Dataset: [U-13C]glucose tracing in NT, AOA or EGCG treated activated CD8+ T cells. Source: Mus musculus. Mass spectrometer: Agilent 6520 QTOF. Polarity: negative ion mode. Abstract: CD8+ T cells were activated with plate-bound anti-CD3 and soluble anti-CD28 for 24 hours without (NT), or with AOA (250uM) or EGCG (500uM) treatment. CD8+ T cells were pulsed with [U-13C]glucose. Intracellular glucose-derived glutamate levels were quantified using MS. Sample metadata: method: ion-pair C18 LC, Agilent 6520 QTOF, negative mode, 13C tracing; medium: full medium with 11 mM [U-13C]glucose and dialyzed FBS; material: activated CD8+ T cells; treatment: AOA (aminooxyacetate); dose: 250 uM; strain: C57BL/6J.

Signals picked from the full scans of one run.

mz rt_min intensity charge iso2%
397.013 3.44 1.6e3 - -
214.999 3.44 1.4e3 - -
170.992 3.44 2.1e3 - -
441.010 3.44 2.0e3 - -
419.013 3.45 2.3e3 - -
429.011 3.45 1.8e3 - -
477.021 3.45 1.7e3 - -
201.000 3.45 1.4e3 - -
521.015 3.45 1.4e3 - -
117.003 3.45 4.5e3 - -
135.971 3.45 2.7e3 - -
307.004 3.45 2.7e3 - -
411.006 3.45 1.7e3 - -
513.013 3.45 1.6e3 - -
489.010 3.45 1.4e3 - -
151.003 3.45 1.2e3 - -
381.006 3.46 2.6e3 - -
287.003 3.46 2.6e3 - -
451.013 3.46 2.1e3 - -
427.016 3.46 1.9e3 - -
187.000 3.46 1.4e3 - -
319.005 3.46 3.0e3 - -
257.001 3.46 2.3e3 - -
505.017 3.46 1.7e3 - -
421.013 3.46 1.6e3 - -
323.008 3.46 3.3e3 1 -
299.012 3.46 2.9e3 - -
203.028 3.46 1.7e3 - -
497.015 3.46 1.4e3 - -
539.016 3.46 1.4e3 - -
219.001 3.47 2.6e3 - -
359.003 3.47 2.6e3 - -
223.001 3.47 2.2e3 - -
385.004 3.47 2.0e3 - -
481.009 3.47 1.9e3 1 -
409.010 3.47 1.9e3 - -
471.012 3.47 1.6e3 - -
465.017 3.47 1.6e3 - -
541.020 3.47 1.3e3 - -
332.094 3.47 1.3e3 - -
563.016 3.47 1.2e3 - -
162.991 3.47 4.3e3 - -
296.991 3.47 3.4e3 - -
391.008 3.47 2.3e3 - -
483.016 3.47 1.7e3 - -
549.016 3.47 1.2e3 - -
401.012 3.48 2.4e3 - -
375.003 3.48 2.1e3 - -
315.008 3.48 2.1e3 - -
493.015 3.48 1.6e3 - -
533.016 3.48 1.5e3 - -
153.003 3.48 1.4e3 - -
175.008 3.48 1.4e3 - -
171.042 3.48 1.2e3 - -
573.015 3.48 1.2e3 - -
326.023 3.48 1.1e3 - -
307.000 3.48 2.5e3 - -
337.009 3.48 2.3e3 - -
393.008 3.48 2.2e3 - -
313.009 3.48 2.0e3 - -
445.015 3.48 2.0e3 - -
499.014 3.48 1.7e3 - -
189.035 3.48 1.4e3 - -
580.992 3.48 1.3e3 - -
118.992 3.48 3.8e3 - -
281.009 3.48 2.0e3 - -
513.018 3.48 1.7e3 - -
247.057 3.48 1.6e3 - -
114.993 3.49 2.2e3 - -
451.016 3.49 2.0e3 - -
413.014 3.49 2.0e3 - -
467.011 3.49 1.8e3 - -
511.017 3.49 1.6e3 - -
211.001 3.49 1.6e3 - -
231.062 3.49 1.4e3 - -
164.012 3.49 1.2e3 - -
173.026 3.49 1.1e3 - -
343.006 3.49 2.2e3 - -
247.002 3.49 2.0e3 - -
377.012 3.49 1.9e3 - -
279.049 3.50 2.8e3 - -
357.006 3.50 2.4e3 - -
441.013 3.50 1.9e3 - -
509.018 3.50 1.7e3 - -
535.015 3.50 1.2e3 - -
170.990 3.50 2.5e3 - -
363.015 3.50 2.1e3 - -
191.009 3.50 1.8e3 - -
473.013 3.50 1.8e3 - -
403.013 3.50 1.7e3 - -
134.962 3.50 1.3e3 - -
535.015 3.50 1.2e3 - -
279.060 3.50 3.3e3 - -
327.006 3.50 2.1e3 - -
459.020 3.50 1.5e3 - -
489.018 3.50 1.3e3 - -
335.003 3.51 2.3e3 - -
395.012 3.51 2.2e3 - -
242.995 3.51 1.7e3 - -
369.008 3.51 2.5e3 - -
